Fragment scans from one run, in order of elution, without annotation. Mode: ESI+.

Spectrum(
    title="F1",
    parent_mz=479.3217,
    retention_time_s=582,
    ms2={98.983: 243, 124.936: 64, 142.950: 48, 225.031: 74, 258.309: 54, 308.110: 62, 309.123: 50, 311.135: 88, 357.870: 62, 391.959: 64, 396.985: 48, 442.376: 48, 477.202: 48, 479.322: 999}
)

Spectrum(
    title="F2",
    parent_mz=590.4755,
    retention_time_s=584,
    ms2={119.088: 35, 309.330: 58, 310.308: 82, 327.341: 68, 531.455: 33, 544.358: 40, 585.513: 33, 587.308: 32, 587.415: 63, 587.544: 124, 588.413: 98, 588.500: 51, 588.555: 104, 590.473: 999}
)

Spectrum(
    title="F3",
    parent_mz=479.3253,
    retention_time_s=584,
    ms2={98.985: 593, 116.995: 86, 124.937: 172, 125.136: 74, 133.088: 74, 161.097: 95, 190.902: 95, 311.147: 83, 321.073: 74, 421.263: 77, 435.358: 80, 449.416: 86, 477.278: 80, 479.321: 999}
)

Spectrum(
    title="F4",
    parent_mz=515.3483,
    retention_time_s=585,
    ms2={80.051: 43, 131.067: 42, 190.903: 51, 200.124: 46, 242.845: 40, 301.134: 45, 302.175: 49, 457.204: 59, 469.311: 68, 469.354: 62, 473.260: 69, 511.293: 48, 513.368: 49, 515.355: 999}
)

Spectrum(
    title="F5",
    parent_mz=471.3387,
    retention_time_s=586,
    ms2={146.111: 891, 165.092: 540, 262.841: 891, 314.139: 675, 317.824: 594, 327.142: 675, 327.175: 567, 356.272: 594, 386.974: 756, 399.232: 648, 429.303: 540, 434.447: 567, 435.294: 567, 469.326: 999}
)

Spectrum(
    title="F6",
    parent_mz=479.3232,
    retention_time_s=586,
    ms2={98.985: 245, 125.134: 42, 216.125: 47, 241.029: 73, 267.169: 98, 309.201: 48, 311.132: 95, 339.198: 47, 435.368: 58, 476.411: 58, 477.131: 45, 477.318: 44, 477.455: 47, 479.323: 999}
)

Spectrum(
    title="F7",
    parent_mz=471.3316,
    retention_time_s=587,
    ms2={188.140: 62, 189.166: 55, 208.936: 81, 229.214: 39, 236.197: 44, 254.127: 90, 257.255: 51, 302.981: 58, 305.169: 44, 410.218: 51, 468.385: 79, 469.324: 79, 471.330: 999}
)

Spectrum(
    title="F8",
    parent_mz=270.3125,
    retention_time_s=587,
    ms2={85.103: 999, 100.989: 769, 162.995: 365, 199.063: 538, 250.975: 576, 252.215: 480}
)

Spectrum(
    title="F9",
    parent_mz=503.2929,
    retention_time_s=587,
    ms2={163.113: 368, 191.067: 230, 198.074: 298, 252.873: 264, 266.276: 368, 333.122: 264, 399.235: 287, 455.266: 322, 457.278: 999, 458.283: 230, 459.281: 517, 460.818: 298, 500.357: 471, 501.338: 988}
)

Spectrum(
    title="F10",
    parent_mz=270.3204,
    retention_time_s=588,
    ms2={85.102: 908, 97.103: 999, 230.136: 863, 268.265: 999}
)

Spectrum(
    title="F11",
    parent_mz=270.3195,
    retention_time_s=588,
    ms2={86.106: 33, 155.175: 34, 156.011: 33, 211.110: 23, 227.252: 27, 270.318: 999}
)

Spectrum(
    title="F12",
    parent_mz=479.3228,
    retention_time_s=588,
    ms2={98.985: 128, 109.100: 69, 124.936: 55, 125.132: 55, 295.207: 53, 311.135: 136, 318.013: 63, 356.327: 75, 357.066: 61, 396.985: 51, 436.379: 71, 437.364: 85, 477.250: 61, 479.325: 999}
)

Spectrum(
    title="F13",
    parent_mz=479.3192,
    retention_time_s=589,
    ms2={80.948: 42, 98.985: 201, 116.995: 53, 119.088: 34, 124.940: 105, 129.028: 54, 267.178: 57, 300.211: 39, 311.135: 148, 336.986: 57, 363.284: 34, 419.280: 36, 465.363: 49, 479.325: 999}
)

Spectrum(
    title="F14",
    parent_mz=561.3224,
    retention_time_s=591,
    ms2={87.043: 59, 185.154: 59, 281.294: 86, 282.287: 78, 310.311: 102, 338.352: 55, 474.715: 70, 500.196: 59, 515.315: 145, 516.327: 66, 541.000: 57, 559.382: 871, 559.517: 351, 561.320: 999}
)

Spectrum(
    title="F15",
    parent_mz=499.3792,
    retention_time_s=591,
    ms2={133.022: 642, 147.032: 571, 235.140: 589, 244.267: 428, 250.197: 428, 307.158: 553, 311.195: 446, 399.244: 446, 457.283: 820, 457.334: 999, 496.577: 464, 497.273: 571, 497.813: 464, 499.380: 767}
)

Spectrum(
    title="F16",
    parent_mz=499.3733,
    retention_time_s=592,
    ms2={87.045: 186, 133.024: 150, 151.031: 81, 175.133: 60, 411.326: 88, 457.288: 131, 457.340: 110, 458.338: 120, 496.568: 115, 497.226: 105, 497.291: 115, 497.336: 52, 497.382: 78, 499.372: 999}
)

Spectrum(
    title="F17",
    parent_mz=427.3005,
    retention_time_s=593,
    ms2={165.087: 148, 311.683: 84, 359.201: 44, 408.143: 54, 424.453: 76, 425.214: 48, 427.303: 999}
)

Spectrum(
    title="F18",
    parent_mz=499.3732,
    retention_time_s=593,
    ms2={87.044: 55, 133.024: 307, 203.128: 39, 207.095: 23, 222.772: 27, 411.341: 29, 412.329: 25, 457.342: 103, 465.333: 22, 475.390: 25, 496.318: 39, 496.517: 25, 497.280: 22, 499.374: 999}
)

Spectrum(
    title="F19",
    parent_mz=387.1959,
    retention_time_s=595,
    ms2={159.798: 302, 216.958: 236, 298.148: 236, 341.163: 170, 341.198: 697, 385.197: 236, 385.258: 999}
)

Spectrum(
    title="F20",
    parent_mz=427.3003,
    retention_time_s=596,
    ms2={165.088: 51, 171.137: 41, 184.886: 55, 196.100: 46, 226.958: 42, 242.280: 44, 288.954: 56, 305.165: 48, 361.221: 41, 381.255: 49, 386.980: 88, 410.159: 41, 424.453: 41, 427.306: 999}
)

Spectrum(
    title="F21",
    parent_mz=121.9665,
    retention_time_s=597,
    ms2={121.967: 999, 122.071: 144, 122.097: 179}
)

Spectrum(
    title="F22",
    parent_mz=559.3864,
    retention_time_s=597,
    ms2={87.046: 180, 115.077: 76, 145.084: 59, 184.886: 65, 203.136: 68, 391.165: 68, 457.284: 65, 515.322: 256, 556.271: 78, 556.377: 251, 556.434: 65, 557.351: 150, 557.422: 87, 559.379: 999}
)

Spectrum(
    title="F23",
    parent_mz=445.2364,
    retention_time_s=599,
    ms2={110.033: 34, 138.052: 52, 275.138: 41, 359.212: 34, 364.979: 39, 378.979: 47, 383.166: 34, 385.015: 64, 399.227: 54, 400.233: 41, 427.353: 43, 443.294: 269, 443.331: 190, 445.242: 999}
)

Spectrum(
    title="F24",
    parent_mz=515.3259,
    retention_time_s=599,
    ms2={85.099: 599, 90.978: 639, 190.902: 480, 198.014: 699, 256.269: 519, 319.320: 659, 355.285: 500, 371.234: 500, 389.046: 480, 469.316: 999, 479.325: 659, 500.527: 639, 512.372: 559, 513.310: 440}
)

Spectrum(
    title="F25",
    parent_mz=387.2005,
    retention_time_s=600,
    ms2={166.081: 46, 184.887: 40, 218.919: 46, 239.244: 67, 283.159: 59, 283.209: 79, 302.263: 42, 341.195: 98, 342.203: 73, 379.416: 40, 385.168: 67, 385.220: 42, 385.257: 671, 387.200: 999}
)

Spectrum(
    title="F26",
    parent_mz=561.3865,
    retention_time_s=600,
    ms2={81.070: 52, 140.043: 50, 195.040: 499, 283.269: 68, 479.325: 68, 501.108: 69, 515.324: 140, 516.327: 66, 525.356: 54, 546.532: 111, 558.392: 59, 559.381: 999, 559.518: 499, 561.390: 976}
)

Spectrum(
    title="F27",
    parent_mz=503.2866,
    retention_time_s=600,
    ms2={137.010: 230, 235.082: 230, 332.134: 317, 353.224: 298, 369.951: 317, 389.191: 240, 411.281: 250, 437.200: 230, 439.227: 298, 457.288: 999, 465.011: 240, 500.367: 221, 501.354: 643, 501.413: 211}
)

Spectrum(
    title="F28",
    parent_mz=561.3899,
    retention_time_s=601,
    ms2={90.976: 53, 195.043: 300, 196.043: 51, 264.267: 131, 310.306: 73, 411.322: 46, 479.324: 58, 515.318: 112, 546.533: 49, 559.299: 100, 559.381: 999, 559.463: 51, 559.522: 273, 561.392: 656}
)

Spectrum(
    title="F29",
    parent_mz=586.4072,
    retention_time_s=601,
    ms2={127.148: 254, 157.121: 254, 182.968: 283, 208.906: 245, 251.014: 283, 252.233: 283, 255.245: 377, 280.277: 330, 283.269: 283, 297.295: 358, 530.846: 330, 582.898: 490, 583.371: 999, 586.413: 339}
)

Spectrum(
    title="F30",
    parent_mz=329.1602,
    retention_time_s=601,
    ms2={90.975: 80, 107.060: 51, 163.000: 44, 181.121: 46, 213.009: 42, 281.897: 34, 283.131: 34, 283.153: 38, 283.182: 38, 286.307: 46, 327.218: 40, 329.159: 999}
)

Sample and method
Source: Homo sapiens
Acquired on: maXis
Study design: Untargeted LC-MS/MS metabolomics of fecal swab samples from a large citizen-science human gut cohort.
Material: feces
Extract: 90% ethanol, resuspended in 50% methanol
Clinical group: unhealthy (not otherwise specified)
Title: AmericanGut3K dataset
Keywords: Fecal
MassIVE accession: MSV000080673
